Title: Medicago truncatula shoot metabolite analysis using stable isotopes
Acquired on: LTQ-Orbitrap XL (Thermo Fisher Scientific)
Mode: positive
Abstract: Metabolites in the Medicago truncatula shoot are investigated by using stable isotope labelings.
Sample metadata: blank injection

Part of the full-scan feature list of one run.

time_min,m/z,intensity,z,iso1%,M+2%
7.11,201.008,6.7e4,-,-,-
7.11,209.964,6.3e4,-,-,-
7.11,135.945,5.1e4,-,-,-
7.11,191.954,4.9e4,-,-,-
7.11,145.930,4.3e4,-,-,-
7.15,186.956,8.0e5,1,4,-
7.15,171.149,4.8e5,-,-,-
7.15,232.980,3.2e5,1,5,-
7.15,141.959,2.7e5,-,-,-
7.15,177.956,1.7e5,-,-,-
7.15,182.985,1.6e5,-,-,-
7.15,200.972,1.1e5,-,-,-
7.15,303.884,1.0e5,-,-,-
7.15,204.967,9.7e4,1,19,-
7.15,128.951,9.6e4,-,-,-
7.15,227.983,7.6e4,-,-,-
7.15,184.961,5.1e4,-,-,-
7.15,259.941,4.5e4,-,-,-
7.19,125.986,5.0e5,-,-,-
7.19,171.992,2.5e5,1,4,-
7.19,279.159,6.9e4,-,-,-
7.19,464.374,5.7e4,1,31,-
7.19,223.980,5.3e4,-,-,-
7.23,195.088,1.3e6,-,-,-
7.23,391.284,6.4e5,1,24,3
7.23,167.013,3.2e5,1,6,4
7.23,163.133,2.9e5,-,-,-
7.23,211.097,2.0e5,1,15,-
7.23,164.030,1.0e5,-,-,-
7.23,127.039,7.2e4,-,-,-
7.23,149.003,6.3e4,-,-,-
7.23,162.991,6.1e4,-,-,-
7.23,262.636,5.0e4,-,-,-
7.23,270.634,4.2e4,-,-,-
7.27,171.149,4.8e5,1,11,-
7.27,197.081,5.2e4,-,-,-
7.31,155.030,5.0e4,-,-,-
7.35,236.184,5.3e4,-,-,-
7.43,436.342,4.9e5,1,28,-
7.43,416.374,1.3e5,-,-,-
7.43,107.967,7.0e4,-,-,-
7.43,255.944,4.4e4,-,-,-
7.47,125.986,6.0e5,-,-,-
7.47,152.947,1.4e5,-,-,-
7.47,184.003,5.8e4,-,-,-
7.47,142.976,5.7e4,-,-,-
7.47,220.935,4.9e4,-,-,-
7.47,193.974,4.5e4,-,-,-
7.51,116.986,5.0e4,-,-,-
7.55,235.181,2.9e5,-,-,-
7.84,163.133,2.2e5,-,-,-
7.88,125.986,5.0e5,-,-,-
8.29,163.133,1.8e5,-,-,-
8.41,171.149,4.3e5,-,-,-
8.41,163.133,1.9e5,-,-,-
8.66,125.986,4.4e5,-,-,-
8.74,125.986,4.5e5,-,-,-
8.94,195.088,6.6e5,-,-,-
9.39,125.986,4.5e5,-,-,-
9.76,153.127,1.1e5,-,-,-
9.97,102.970,9.7e4,-,-,-
9.97,329.324,8.5e4,1,22,-
9.97,129.127,6.9e4,-,-,-
9.97,134.987,4.2e4,-,-,-
10.01,195.088,7.2e5,-,-,-
10.01,130.965,1.5e5,-,-,-
10.01,148.976,8.9e4,-,-,-
10.01,179.070,8.3e4,-,-,-
10.05,256.154,8.8e4,1,17,-
10.05,196.973,4.4e4,-,-,-
10.05,135.003,4.3e4,-,-,-
10.17,171.149,4.0e5,-,-,-
10.37,125.986,4.7e5,-,-,-
10.42,171.149,4.1e5,-,-,-
10.50,125.986,4.2e5,-,-,-
10.74,186.956,1.2e5,-,-,-
10.95,167.013,2.0e5,-,-,-
11.15,125.986,4.4e5,-,-,-
11.24,171.149,4.0e5,-,-,-
11.32,125.986,4.7e5,-,-,-
11.44,187.126,6.1e4,-,-,-
11.72,125.986,4.7e5,-,-,-
12.01,167.013,2.9e5,-,-,-
12.17,125.986,5.1e5,-,-,-
12.34,158.003,1.8e5,-,-,-
12.50,125.986,5.1e5,-,-,-
12.54,167.013,3.7e5,-,-,-
12.62,371.316,1.3e5,-,-,-
12.70,171.149,4.2e5,-,-,-
12.87,102.034,1.7e5,-,-,-
12.91,232.980,2.5e5,-,-,-
13.07,125.986,4.9e5,-,-,-
13.23,125.986,4.6e5,-,-,-
13.23,194.118,1.4e5,-,-,-
13.31,158.003,2.0e5,-,-,-
13.31,178.028,4.5e4,-,-,-
13.39,125.986,5.0e5,-,-,-
13.48,102.034,2.2e5,-,-,-
13.56,196.154,7.6e4,1,11,-
13.64,102.034,2.1e5,-,-,-
13.68,194.118,1.4e5,-,-,-
13.72,151.097,7.0e4,-,-,-
13.76,171.149,4.4e5,-,-,-
13.76,255.944,5.3e4,-,-,-
13.76,204.027,4.1e4,-,-,-
13.88,102.034,2.3e5,-,-,-
13.92,132.004,1.2e5,-,-,-
14.13,100.112,5.0e4,-,-,-
14.21,167.013,5.3e5,-,-,-
14.21,125.986,4.9e5,-,-,-
14.25,158.003,2.3e5,-,-,-
14.37,195.088,6.6e5,-,-,-
14.49,125.986,4.9e5,-,-,-
14.53,125.986,4.4e5,-,-,-
14.62,167.013,5.3e5,-,-,-
14.62,125.986,4.8e5,-,-,-
14.66,102.034,2.7e5,-,-,-
14.70,158.003,2.6e5,-,-,-
14.78,195.088,6.4e5,-,-,-
14.78,186.956,1.9e5,-,-,-
14.98,102.034,2.7e5,-,-,-
15.38,195.123,2.1e5,1,8,-
15.38,240.181,1.2e5,1,13,-
15.38,217.105,9.1e4,1,11,-
15.38,212.149,5.3e4,-,-,-
15.42,132.004,1.5e5,1,4,-
15.46,125.107,9.3e4,-,-,-
15.58,171.149,4.4e5,-,-,-
15.62,158.003,2.8e5,-,-,-
15.62,186.956,2.2e5,-,-,-
15.66,125.986,4.8e5,-,-,-
15.66,184.003,1.5e5,-,-,-
15.74,102.034,2.9e5,-,-,-
15.78,158.003,2.7e5,-,-,-
15.98,167.013,5.4e5,-,-,-
16.14,167.013,5.7e5,-,-,-
16.14,158.003,2.8e5,-,-,-
16.14,182.985,1.4e5,-,-,-
16.30,167.013,6.1e5,-,-,-
16.30,151.035,4.2e4,-,-,-
16.39,125.986,4.5e5,-,-,-
16.47,184.003,1.5e5,-,-,-
16.47,132.004,1.5e5,1,4,-
16.78,102.034,2.8e5,-,-,-
16.83,207.985,4.2e4,-,-,-
16.98,239.149,5.5e5,1,13,-
16.98,256.176,4.4e5,1,11,-
16.98,284.207,2.8e5,1,13,-
16.98,261.131,1.9e5,1,14,-
16.98,163.133,1.5e5,-,-,-
17.10,195.088,8.6e5,-,-,-
17.14,167.013,6.2e5,-,-,-
17.14,125.986,4.6e5,-,-,-
17.14,171.149,4.4e5,-,-,-
17.14,158.003,3.2e5,-,-,-
17.14,132.004,2.1e5,-,-,-
17.22,184.003,1.6e5,-,-,-
17.26,125.986,4.6e5,-,-,-
17.46,102.034,3.1e5,-,-,-
17.46,132.004,1.7e5,-,-,-
17.78,167.013,6.0e5,-,-,-
17.78,171.149,4.4e5,-,-,-
17.82,125.986,4.6e5,-,-,-
17.86,195.088,9.5e5,-,-,-
17.86,186.956,3.0e5,-,-,-
17.86,270.634,6.1e4,2,24,-
17.86,262.636,5.4e4,-,-,-
17.90,293.161,6.0e4,-,-,-
17.94,125.986,4.2e5,-,-,-
17.94,135.102,7.8e4,-,-,-
18.14,300.202,4.8e5,1,14,-
18.14,328.233,2.3e5,1,16,-
18.14,283.175,1.9e5,1,12,-
18.14,305.157,1.3e5,-,-,-
18.26,102.034,3.0e5,-,-,-
18.34,125.986,4.3e5,-,-,-
18.34,171.149,4.0e5,-,-,-
18.34,102.034,3.0e5,-,-,-
18.46,167.013,5.9e5,-,-,-
18.78,125.986,4.3e5,-,-,-
18.97,102.034,3.3e5,-,-,-
19.09,344.228,3.7e5,1,15,-
19.09,327.201,6.2e4,-,-,-
19.09,372.259,6.1e4,-,-,-
19.13,171.149,3.6e5,-,-,-
19.29,132.004,1.9e5,-,-,-
19.33,167.013,5.8e5,-,-,-
19.33,171.149,4.3e5,-,-,-
19.41,102.034,3.4e5,-,-,-
19.45,158.003,2.7e5,-,-,-
19.45,130.159,5.4e4,-,-,-
19.49,125.986,4.2e5,-,-,-
19.65,158.003,2.9e5,-,-,-
19.65,132.004,2.1e5,-,-,-
19.69,167.013,5.4e5,-,-,-
19.69,125.986,4.1e5,-,-,-
19.80,174.113,5.7e4,-,-,-
19.84,158.003,2.9e5,-,-,-
19.88,102.034,3.3e5,-,-,-
19.92,167.013,5.7e5,-,-,-
